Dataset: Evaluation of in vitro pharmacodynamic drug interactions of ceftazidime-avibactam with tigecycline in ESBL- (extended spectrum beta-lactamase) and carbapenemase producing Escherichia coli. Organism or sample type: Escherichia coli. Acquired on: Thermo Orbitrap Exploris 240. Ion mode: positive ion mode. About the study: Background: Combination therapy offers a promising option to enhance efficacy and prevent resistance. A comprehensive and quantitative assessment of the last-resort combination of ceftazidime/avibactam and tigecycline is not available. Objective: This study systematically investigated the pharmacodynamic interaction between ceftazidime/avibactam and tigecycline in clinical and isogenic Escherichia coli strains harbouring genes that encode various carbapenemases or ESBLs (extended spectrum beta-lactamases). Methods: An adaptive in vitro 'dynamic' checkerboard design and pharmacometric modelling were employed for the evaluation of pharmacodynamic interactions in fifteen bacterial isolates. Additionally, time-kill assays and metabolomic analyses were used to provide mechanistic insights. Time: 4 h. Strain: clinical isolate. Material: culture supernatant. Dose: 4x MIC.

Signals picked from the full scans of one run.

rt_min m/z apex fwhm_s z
14.66 276.166 2.7e6 6 1
14.66 216.134 1.5e6 6 1
14.66 639.812 9.8e5 10 2
14.66 235.142 8.5e5 6 -
14.66 240.050 7.7e5 8 -
14.69 363.187 7.6e5 6 1
14.69 257.053 7.2e5 8 -
14.71 90.055 2.9e6 18 -
14.71 291.166 1.0e6 7 1
14.74 427.095 1.9e6 6 1
14.74 828.402 1.0e6 14 2
14.74 531.324 9.8e5 16 -
14.74 494.246 8.1e5 12 2
14.76 503.318 8.9e5 8 1
14.76 74.060 8.7e5 12 -
14.76 287.064 6.5e5 8 -
14.76 402.209 6.2e5 7 1
14.76 510.216 5.9e5 6 1
14.77 275.171 3.3e6 6 1
14.77 303.177 2.6e6 6 1
14.79 316.690 2.3e6 10 1
14.79 104.070 1.8e6 13 -
14.79 388.292 1.1e6 8 1
14.79 242.066 8.0e5 8 1
14.82 248.160 3.8e6 6 1
14.82 632.372 6.0e5 11 1
14.83 719.854 2.2e6 12 2
14.83 317.192 6.2e5 10 2
14.85 262.140 5.7e6 7 1
14.85 480.239 1.0e6 15 3
14.85 287.148 8.3e5 8 2
14.85 573.288 6.6e5 7 1
14.86 290.146 6.9e6 6 1
14.86 433.204 8.1e5 7 1
14.86 294.677 7.5e5 6 2
14.88 416.298 1.9e6 7 1
14.88 374.276 1.4e6 8 1
14.89 208.653 1.5e6 7 2
14.89 84.081 1.1e6 14 -
14.89 235.142 8.1e5 6 -
14.89 377.166 7.7e5 7 1
14.89 405.198 7.6e5 7 -
14.89 720.857 7.3e5 13 -
14.91 150.058 2.8e6 8 -
14.91 217.118 1.3e6 7 1
14.91 431.236 6.3e5 6 1
14.94 445.313 7.0e5 8 1
14.94 513.272 6.9e5 10 2
14.97 130.086 2.4e6 39 -
14.97 261.156 1.3e6 6 -
14.97 289.162 8.1e5 7 1
14.97 390.209 5.8e5 6 -
15.00 361.183 2.5e6 6 1
15.00 104.070 2.0e6 16 -
15.00 436.733 1.1e6 12 2
15.02 86.096 4.8e6 11 -
15.03 199.131 6.2e5 8 -
15.06 333.176 7.3e5 6 1
15.09 147.113 5.0e6 51 -
15.09 434.177 1.8e6 6 1
15.09 315.700 8.2e5 7 2
15.11 304.161 6.2e6 6 1
15.11 281.151 6.2e5 8 -
15.13 187.108 1.9e6 6 1
15.13 84.081 1.0e6 14 1
15.14 174.135 3.2e6 5 1
15.14 72.081 3.1e6 8 -
15.16 363.187 7.2e5 6 1
15.17 325.160 1.2e6 6 1
15.17 391.182 8.8e5 6 1
15.20 555.288 7.4e5 10 2
15.22 290.146 6.9e5 5 1
15.25 86.096 5.1e6 8 -
15.25 118.086 4.2e6 45 -
15.25 72.081 3.2e6 9 -
15.25 90.055 2.6e6 18 -
15.25 104.070 1.8e6 10 -
15.26 194.649 1.5e6 9 2
15.26 732.352 9.9e5 21 2
15.26 74.060 9.1e5 34 -
15.26 488.571 8.1e5 24 3
15.29 146.129 2.6e6 6 1
15.31 473.344 1.6e6 9 1
15.31 84.081 7.8e5 10 -
15.34 72.081 3.0e6 15 -
15.34 150.058 2.8e6 29 -
15.36 494.246 1.1e6 8 2
15.36 262.151 1.1e6 7 1
15.36 489.339 7.2e5 9 1
15.37 499.754 8.1e5 18 2
15.39 517.334 2.4e6 8 1
15.39 259.171 7.4e5 7 2
15.42 383.240 1.8e6 8 1
15.43 118.086 3.6e6 8 -
15.43 433.229 1.2e6 9 1
15.43 436.714 9.9e5 13 2
15.45 234.145 3.6e6 6 1
15.45 104.070 1.8e6 38 -
15.45 555.264 7.6e5 17 3
15.48 832.391 6.5e5 15 1
15.48 84.081 6.4e5 6 -
15.49 703.018 7.9e5 21 3
15.51 86.096 4.5e6 13 -
15.51 120.081 1.3e6 148 -
15.52 462.256 2.1e6 10 2
15.52 74.060 8.2e5 15 -
15.54 273.048 1.6e6 11 1
15.54 208.653 6.4e5 10 2
15.57 215.648 1.6e6 7 2
15.57 416.298 1.0e6 10 1
15.57 381.224 8.8e5 8 1
15.59 118.086 3.7e6 6 -
15.60 84.081 7.0e5 5 -
15.62 547.291 9.5e5 13 2
15.65 293.135 7.9e5 7 1
15.66 618.807 8.3e5 12 2
15.66 250.122 6.1e5 6 -
15.68 704.849 6.1e5 12 1
15.71 582.299 4.6e6 12 2
15.72 186.136 4.5e6 7 2
15.76 308.091 6.3e5 6 -
15.77 118.086 3.7e6 32 -
15.77 402.282 2.6e6 7 1
15.77 84.081 6.7e5 13 -
15.79 201.645 1.4e6 7 2
15.79 458.727 7.0e5 7 2
15.85 150.058 2.6e6 8 -
15.88 72.081 2.9e6 11 -
15.88 179.128 7.7e5 4 -
15.93 526.298 4.9e6 8 1
15.93 442.193 1.0e6 6 1
15.93 263.653 1.0e6 7 2
15.94 90.055 2.6e6 38 -
15.94 271.661 5.9e5 8 2
15.94 374.263 5.8e5 9 -
15.96 246.181 1.7e6 10 1
15.97 86.096 4.7e6 10 -
15.97 179.128 4.6e6 7 2
15.97 375.273 1.3e6 7 -
15.97 396.258 7.2e5 7 -
15.99 150.058 2.9e6 24 -
15.99 74.060 8.6e5 22 -
15.99 191.116 6.5e5 7 2
16.00 70.065 3.4e6 15 -
16.00 72.081 2.9e6 17 -
16.00 381.224 2.5e6 7 1
16.02 104.071 1.5e6 4 -
16.02 84.081 7.4e5 24 -
16.02 461.308 6.0e5 7 1
16.03 225.144 6.7e5 7 -
16.13 234.061 5.7e6 8 1
16.13 104.070 1.7e6 15 -
16.13 216.050 1.4e6 8 1
16.13 192.087 9.4e5 18 1
16.14 146.045 2.1e6 7 1
16.16 402.282 4.6e6 7 1
16.16 201.645 3.7e6 6 2
16.16 130.086 1.5e6 5 -
16.17 284.172 1.3e6 8 1
16.22 70.065 3.2e6 6 -
16.25 86.096 4.4e6 3 -
16.25 461.308 8.4e5 8 1
16.27 118.086 3.7e6 9 -
16.28 72.081 2.8e6 15 -
16.28 369.126 1.1e6 6 1
16.30 674.839 1.0e6 14 2
16.33 150.058 2.5e6 4 -
16.33 104.070 1.5e6 9 -
16.33 309.172 8.6e5 8 2
16.33 74.060 8.1e5 23 -
16.34 433.229 1.2e6 6 1
16.34 388.292 9.4e5 8 1
16.34 320.692 6.1e5 12 2
16.39 150.058 2.7e6 17 -
16.39 130.086 1.5e6 45 -
16.39 229.148 7.9e5 9 2
16.40 156.592 1.4e6 7 2
16.42 312.178 4.5e6 7 1
16.43 132.065 8.9e5 37 -
16.43 173.134 6.5e5 7 2
16.46 86.096 4.6e6 6 -
16.48 104.070 1.6e6 5 -
16.51 447.235 3.5e6 7 1
16.52 86.096 4.9e6 4 -
16.52 118.086 3.6e6 32 -
16.52 70.065 3.3e6 22 -
16.52 147.113 3.1e6 70 -
16.52 90.055 2.5e6 38 -
16.52 104.070 1.8e6 7 -
16.54 72.081 2.7e6 5 -
16.54 438.271 9.4e5 9 1
16.56 374.276 4.2e6 8 1
16.60 266.161 1.4e6 7 1
16.60 285.169 9.4e5 6 1
16.63 72.081 3.1e6 13 -
16.63 413.214 1.9e6 6 1
16.65 151.035 4.3e6 5 -
16.65 104.070 1.6e6 10 -
16.65 207.111 6.8e5 7 2
16.66 110.009 3.8e6 4 -
16.69 265.015 2.2e6 9 1
16.69 152.036 2.2e6 13 1
16.69 223.989 1.7e6 9 1
16.69 128.019 1.5e6 14 1
16.69 169.046 1.3e6 11 1
16.71 241.999 1.7e6 9 1
16.71 73.532 6.6e5 11 -
16.71 337.969 5.9e5 9 1
16.71 112.006 5.9e5 13 -
16.73 150.058 2.5e6 6 1
16.73 123.040 1.3e6 13 1
16.73 111.009 5.6e5 13 -
16.80 150.058 2.5e6 5 -
16.90 150.058 2.5e6 6 -
16.90 132.065 9.0e5 31 -
16.91 118.086 3.4e6 6 -
16.91 70.065 3.0e6 16 -
16.93 86.096 4.4e6 12 -
16.96 118.086 3.5e6 5 -
16.96 90.055 2.7e6 8 -
16.96 413.225 1.7e6 7 1
16.99 70.065 3.1e6 6 -
16.99 84.081 6.6e5 6 -
16.99 352.146 5.8e5 7 1
17.00 150.058 2.5e6 5 -
17.00 683.824 1.0e6 19 2
17.00 589.305 5.7e5 6 1
17.02 156.077 4.1e6 9 1
17.02 285.169 2.2e6 8 1
17.03 266.161 1.8e6 8 1
17.03 306.153 1.4e6 9 1
17.03 322.127 5.9e5 10 -
17.05 72.081 2.7e6 5 -
17.05 104.070 1.7e6 24 -
17.05 130.086 1.5e6 10 -
17.05 74.060 8.5e5 27 -
17.05 567.335 7.8e5 6 1
17.05 102.055 6.6e5 63 -
17.05 84.081 5.9e5 23 -
17.06 86.096 4.7e6 7 -
17.06 118.086 3.7e6 20 -
17.14 72.081 2.8e6 6 -
17.14 130.086 1.3e6 12 -
17.16 491.787 1.1e6 15 2
17.19 86.096 4.7e6 12 -
17.23 104.071 1.5e6 10 -
17.28 150.058 2.5e6 9 -
17.30 70.065 3.1e6 19 -
17.30 72.081 2.7e6 6 -
17.36 72.081 2.7e6 4 -
17.39 404.250 1.5e6 10 1
17.40 86.096 4.1e6 6 -
17.42 104.070 1.5e6 6 -
17.43 70.065 3.3e6 14 -
17.43 130.086 1.3e6 34 -
17.43 100.076 8.1e5 40 -
17.45 86.096 4.4e6 10 -
17.45 72.081 2.7e6 6 -
17.48 150.058 2.6e6 9 -
17.48 376.255 9.7e5 24 1
17.48 84.081 5.8e5 4 -
17.53 438.271 2.9e6 14 1
17.53 219.639 9.5e5 14 2
17.64 86.096 4.6e6 20 -
17.65 118.086 3.6e6 14 -
17.65 150.058 2.8e6 14 -
17.67 74.060 7.9e5 28 -
17.70 90.055 2.6e6 7 -
17.70 147.113 2.0e6 19 -
17.71 72.081 2.4e6 5 -
17.76 166.086 4.6e6 34 -
17.76 132.065 8.8e5 4 -
17.78 90.055 2.7e6 48 -
17.81 72.081 2.7e6 7 -
17.82 86.096 4.1e6 6 -
17.84 90.055 2.6e6 7 -
17.84 120.065 2.1e6 7 -
17.91 130.086 1.1e6 21 -
17.94 150.058 2.7e6 6 -
17.96 90.055 2.7e6 9 -
17.99 120.081 1.2e6 115 -
17.99 117.074 1.2e6 19 -
18.04 90.055 2.8e6 5 -
18.07 86.096 4.1e6 18 -
18.07 150.058 2.8e6 9 -
18.10 166.086 4.8e6 9 -
18.10 104.070 1.6e6 28 -
18.11 90.055 2.8e6 6 -
18.11 120.065 2.3e6 8 -
18.11 100.076 6.7e5 4 -
18.13 72.081 2.4e6 19 -
18.14 74.060 7.8e5 10 -
18.14 100.076 6.7e5 5 -
18.14 76.039 5.6e5 6 -
18.19 118.086 3.4e6 5 -
18.20 70.065 3.1e6 42 -
18.20 90.055 2.8e6 6 -
18.20 120.065 2.3e6 21 -
18.22 147.113 1.7e6 9 -
18.25 166.086 4.9e6 9 -
18.27 100.076 7.5e5 8 -
18.27 76.039 6.1e5 9 -
18.30 90.055 2.7e6 4 -
18.33 150.058 2.7e6 5 -
18.33 147.113 1.5e6 40 -
18.39 76.039 6.0e5 9 -
18.41 132.065 9.7e5 16 -
18.42 90.055 2.8e6 7 -
18.42 72.081 2.2e6 4 -
18.44 86.096 3.7e6 5 -
18.45 130.086 9.4e5 61 -
18.47 150.058 2.8e6 23 -
18.47 72.081 2.2e6 6 -
18.48 76.039 6.6e5 12 -
18.48 123.085 6.3e5 4 -
18.51 132.065 1.0e6 11 -
18.53 166.086 4.8e6 16 -
18.53 86.096 3.9e6 8 -
18.53 90.055 2.8e6 18 -
18.53 120.065 2.2e6 7 -
18.62 104.071 1.2e6 7 -
18.65 72.081 2.1e6 5 -
18.67 86.096 3.6e6 15 -
18.68 166.086 4.8e6 8 -
18.70 86.096 3.5e6 5 -
18.70 70.065 3.1e6 12 -
18.70 72.081 2.3e6 6 -
18.73 74.060 7.6e5 54 -
18.76 132.102 6.7e6 6 -
18.76 120.065 2.2e6 4 -
18.77 90.055 2.7e6 10 -
18.79 166.086 4.8e6 36 -
18.80 132.102 6.7e6 7 1
18.80 118.086 3.2e6 14 -
18.82 86.096 3.6e6 5 -
18.82 76.039 6.5e5 12 -
18.85 120.065 2.3e6 16 -
18.93 150.058 2.8e6 10 -
18.93 76.039 6.4e5 6 -
18.96 86.096 3.6e6 6 -
18.96 117.074 1.2e6 9 1
18.97 72.081 2.0e6 5 -
18.99 86.096 3.4e6 5 -
19.00 118.086 3.0e6 11 -
19.00 90.055 2.7e6 11 -
19.00 120.065 2.4e6 15 -
19.00 132.065 1.3e6 24 -
19.02 70.065 3.1e6 8 -
19.04 86.096 3.5e6 6 -
19.04 130.050 6.7e5 34 -
19.05 72.081 2.0e6 5 -
19.08 150.058 2.8e6 4 -
19.08 76.039 6.7e5 12 -
19.11 86.096 3.4e6 8 -
19.11 118.086 3.0e6 16 -
19.13 132.102 6.6e6 10 -
19.13 102.055 6.4e5 117 -
19.14 86.096 3.5e6 21 -
19.14 147.113 1.2e6 6 -
19.16 132.102 6.5e6 8 -
19.17 90.055 2.7e6 16 -
19.19 150.058 2.7e6 7 -
19.23 147.113 1.2e6 28 -
19.25 132.102 6.4e6 4 -
19.27 150.058 2.7e6 17 -
19.28 72.081 2.2e6 17 -
19.28 132.065 1.4e6 8 -
19.28 76.039 6.5e5 21 -
19.30 130.050 6.4e5 14 -
19.30 60.044 6.3e5 7 -
19.31 86.096 3.4e6 5 -
19.31 70.065 3.3e6 16 -
19.31 72.081 2.0e6 6 -
19.33 74.060 7.1e5 18 -
19.34 70.065 3.0e6 6 -
19.37 132.102 6.5e6 7 -
19.37 90.055 2.5e6 6 -
19.43 118.086 2.8e6 5 -
19.43 117.074 1.2e6 7 -
19.43 130.086 7.6e5 6 -
19.48 90.055 2.6e6 9 -
19.48 72.081 2.2e6 12 -
19.50 60.044 6.9e5 11 -
19.51 120.065 2.3e6 31 -
19.53 118.086 3.0e6 11 -
19.53 130.050 7.6e5 22 -
19.54 132.102 6.5e6 13 -
19.56 86.096 3.5e6 10 -
19.56 60.044 6.7e5 4 -
19.57 130.086 8.2e5 5 -
19.60 132.065 1.4e6 23 -
19.60 104.071 1.3e6 6 -
19.60 74.060 7.4e5 23 -
19.64 86.096 3.4e6 6 -
19.64 130.086 7.8e5 19 -
19.65 72.081 2.0e6 20 -
19.70 166.086 4.3e6 5 -
19.70 76.039 5.7e5 6 -
19.74 104.071 1.2e6 6 -
19.77 86.096 3.2e6 4 -
19.79 90.055 2.5e6 20 -
19.85 130.050 7.6e5 11 -
19.87 60.044 7.4e5 20 -
19.88 86.096 3.4e6 7 -
19.88 72.081 1.9e6 4 -
19.91 72.081 2.0e6 5 -
